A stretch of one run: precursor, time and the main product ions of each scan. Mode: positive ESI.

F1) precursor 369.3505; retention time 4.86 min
mz = 83.081 147.109 150.136 219.208 234.926 247.101 253.144 260.251 276.924 324.326 348.668 353.674 367.028 367.141
Rel. Int. = 93 57 102 76 79 51 57 59 59 1000 51 82 65 274

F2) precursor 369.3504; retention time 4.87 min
mz = 81.064 133.098 137.129 142.943 165.177 212.822 215.177 229.181 243.195 245.980 259.218 283.028 285.254 287.283 299.197 308.871 319.879 324.326 324.374 325.326 335.040 345.155 367.133
Rel. Int. = 56 56 82 62 95 95 52 56 95 62 59 52 128 52 52 82 52 1000 102 147 56 102 147

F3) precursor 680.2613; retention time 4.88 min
mz = 337.106 338.110 365.136 366.137 367.142
Rel. Int. = 421 42 1000 155 49

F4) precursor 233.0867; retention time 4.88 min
mz = 175.107 176.984 191.959 205.985
Rel. Int. = 533 900 1000 533

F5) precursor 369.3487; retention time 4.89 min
mz = 95.010 111.076 113.127 162.134 179.170 201.163 202.027 226.050 229.933 233.224 243.213 257.202 278.990 282.077 282.102 293.066 315.040 322.982 324.326 325.323 325.342 332.188 338.345 349.213 366.972 367.144 367.258
Rel. Int. = 131 200 117 207 179 165 193 228 193 165 110 117 193 193 145 234 138 152 979 138 138 159 124 228 159 1000 138

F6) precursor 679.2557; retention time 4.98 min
mz = 337.106 338.104 365.136 366.134
Rel. Int. = 486 58 1000 297

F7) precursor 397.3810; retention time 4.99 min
mz = 123.108 135.115 147.075 161.129 199.071 217.195 315.987 333.170 337.060 337.097 338.102 338.131 377.025 397.383
Rel. Int. = 242 604 286 176 220 231 286 242 253 1000 198 253 791 989

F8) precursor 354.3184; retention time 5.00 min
mz = 75.026 76.996 93.034 105.022 113.078 121.098 127.090 127.145 163.074 234.019 277.034 286.029 293.099 298.171 306.860 313.294 329.288 331.303 332.310 333.290 334.171 344.907 347.049 352.316 354.318
Rel. Int. = 132 105 155 127 73 118 109 127 173 105 77 118 100 109 146 405 82 1000 409 118 77 123 100 100 555

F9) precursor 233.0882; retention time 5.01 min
mz = 105.026 111.112 148.087 150.062 207.046 211.975
Rel. Int. = 535 372 442 442 419 1000

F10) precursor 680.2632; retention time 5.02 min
mz = 337.104 338.105 365.136 366.139
Rel. Int. = 417 67 1000 199

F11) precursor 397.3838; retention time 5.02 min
mz = 81.063 85.094 86.098 161.132 162.129 175.145 178.996 187.145 189.150 231.051 231.203 243.218 279.118 296.295 299.170 303.302 317.218 317.993 337.106 338.101 338.238 366.998 368.286 381.266 381.400 386.997 395.206 397.385
Rel. Int. = 198 372 264 240 174 207 215 165 174 190 174 248 174 190 157 240 298 289 1000 231 182 231 256 174 165 306 388 884

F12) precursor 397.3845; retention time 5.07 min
mz = 95.081 109.096 112.954 147.077 147.108 161.132 163.138 175.140 216.975 243.204 257.223 258.255 269.111 285.065 304.182 329.166 333.232 337.108 338.105 339.104 351.959 359.196 377.014 377.295 378.010 381.323 381.358 397.385
Rel. Int. = 319 145 167 188 167 413 152 312 130 391 283 130 130 181 145 152 145 1000 326 152 138 159 138 232 210 174 130 674

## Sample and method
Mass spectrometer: maXis
Study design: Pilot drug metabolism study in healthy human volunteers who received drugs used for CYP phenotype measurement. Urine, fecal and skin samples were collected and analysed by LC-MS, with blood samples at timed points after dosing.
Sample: run type: blank
Data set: DrugMetabolism
Repository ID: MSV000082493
